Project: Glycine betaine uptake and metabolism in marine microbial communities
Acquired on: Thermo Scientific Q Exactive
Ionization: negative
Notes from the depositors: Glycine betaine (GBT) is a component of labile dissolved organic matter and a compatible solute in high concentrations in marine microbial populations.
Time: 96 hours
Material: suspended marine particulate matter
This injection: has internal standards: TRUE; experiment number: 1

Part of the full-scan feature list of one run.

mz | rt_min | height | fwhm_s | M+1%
99.925 | 9.43 | 5.6e4 | 17 | -
88.039 | 9.43 | 4.1e4 | 13 | -
146.035 | 9.43 | 3.7e4 | 6 | -
280.983 | 9.44 | 1.3e5 | 22 | -
114.919 | 9.44 | 5.0e4 | 18 | -
171.066 | 9.46 | 4.5e5 | 15 | 11
127.075 | 9.46 | 1.6e5 | 12 | -
208.061 | 9.46 | 7.2e4 | 21 | -
242.080 | 9.46 | 5.1e4 | 9 | -
230.986 | 9.46 | 4.7e4 | 12 | -
127.014 | 9.46 | 3.9e4 | 10 | -
412.148 | 9.46 | 3.8e4 | 6 | -
301.983 | 9.47 | 7.6e4 | 13 | -
172.007 | 9.47 | 5.6e4 | 20 | -
162.838 | 9.47 | 4.9e4 | 11 | -
282.085 | 9.49 | 1.1e5 | 13 | -
61.005 | 9.49 | 7.7e4 | 14 | -
179.856 | 9.49 | 6.0e4 | 15 | -
60.016 | 9.49 | 5.9e4 | 18 | -
330.482 | 9.50 | 5.2e4 | 8 | -
68.994 | 9.52 | 2.7e5 | 48 | -
318.061 | 9.52 | 1.2e5 | 14 | -
288.877 | 9.52 | 9.4e4 | 39 | -
94.994 | 9.52 | 8.4e4 | 14 | -
60.983 | 9.53 | 5.2e5 | 12 | -
84.989 | 9.53 | 1.3e5 | 47 | -
144.991 | 9.53 | 1.3e5 | 63 | -
179.034 | 9.53 | 6.9e4 | 12 | -
130.991 | 9.53 | 3.2e4 | 8 | -
107.037 | 9.55 | 4.9e4 | 14 | -
102.055 | 9.55 | 4.4e4 | 7 | -
113.023 | 9.55 | 3.9e4 | 7 | -
120.019 | 9.56 | 4.9e4 | 10 | -
228.866 | 9.56 | 4.0e4 | 13 | -
97.040 | 9.56 | 3.6e4 | 5 | -
195.976 | 9.58 | 3.1e5 | 17 | -
112.922 | 9.58 | 1.6e5 | 14 | -
144.969 | 9.58 | 1.1e5 | 13 | -
90.009 | 9.58 | 9.5e4 | 7 | -
216.089 | 9.58 | 6.1e4 | 8 | -
167.058 | 9.58 | 3.3e4 | 5 | -
140.975 | 9.60 | 3.0e5 | 19 | -
87.971 | 9.60 | 2.5e5 | 17 | -
193.979 | 9.60 | 2.4e5 | 18 | -
99.969 | 9.60 | 7.1e4 | 29 | -
303.980 | 9.60 | 7.1e4 | 18 | -
74.023 | 9.60 | 5.4e4 | 5 | -
108.919 | 9.60 | 5.2e4 | 12 | -
105.018 | 9.60 | 5.0e4 | 11 | -
354.986 | 9.60 | 4.8e4 | 8 | -
142.972 | 9.61 | 3.1e5 | 15 | -
187.097 | 9.61 | 3.0e5 | 13 | -
197.973 | 9.61 | 1.8e5 | 16 | -
123.948 | 9.61 | 9.8e4 | 16 | -
89.013 | 9.61 | 5.5e4 | 7 | -
299.986 | 9.61 | 4.5e4 | 10 | -
89.968 | 9.63 | 2.0e5 | 14 | -
74.939 | 9.63 | 1.9e5 | 21 | -
126.903 | 9.63 | 1.1e5 | 40 | -
125.945 | 9.63 | 8.3e4 | 18 | -
104.024 | 9.63 | 4.0e4 | 4 | -
60.983 | 9.64 | 4.7e5 | 13 | -
128.900 | 9.64 | 1.0e5 | 25 | -
200.093 | 9.64 | 9.5e4 | 16 | -
138.066 | 9.64 | 5.7e4 | 11 | -
250.049 | 9.64 | 4.4e4 | 8 | -
464.986 | 9.64 | 4.4e4 | 5 | -
150.055 | 9.66 | 1.9e5 | 12 | -
121.040 | 9.66 | 6.4e4 | 10 | -
96.056 | 9.66 | 5.5e4 | 6 | -
108.936 | 9.67 | 8.3e4 | 6 | -
199.804 | 9.67 | 6.7e4 | 7 | -
190.073 | 9.67 | 4.9e4 | 10 | -
94.994 | 9.69 | 9.6e4 | 15 | -
60.870 | 9.70 | 4.4e5 | 8 | -
144.869 | 9.70 | 3.8e5 | 12 | -
134.883 | 9.70 | 3.0e5 | 8 | -
110.925 | 9.70 | 2.4e5 | 52 | -
216.099 | 9.70 | 1.9e5 | 8 | -
202.073 | 9.70 | 8.7e4 | 26 | -
175.072 | 9.70 | 7.7e4 | 11 | -
338.006 | 9.70 | 7.5e4 | 4 | -
161.046 | 9.70 | 7.1e4 | 20 | -
191.019 | 9.72 | 3.8e5 | 9 | -
146.866 | 9.72 | 3.7e5 | 13 | -
280.060 | 9.72 | 1.3e5 | 12 | -
196.976 | 9.72 | 6.8e4 | 7 | -
129.018 | 9.74 | 5.5e5 | 10 | -
97.972 | 9.74 | 1.6e5 | 47 | -
152.883 | 9.74 | 1.2e5 | 7 | -
244.985 | 9.74 | 1.2e5 | 50 | -
100.003 | 9.74 | 6.9e4 | 11 | -
242.104 | 9.74 | 6.5e4 | 9 | -
224.972 | 9.75 | 3.4e5 | 6 | -
247.941 | 9.75 | 2.9e5 | 4 | -
260.936 | 9.75 | 2.6e5 | 4 | -
152.995 | 9.75 | 2.5e5 | 10 | -
61.017 | 9.75 | 2.4e5 | 5 | -
249.938 | 9.75 | 2.2e5 | 4 | -
208.934 | 9.75 | 1.8e5 | 7 | -
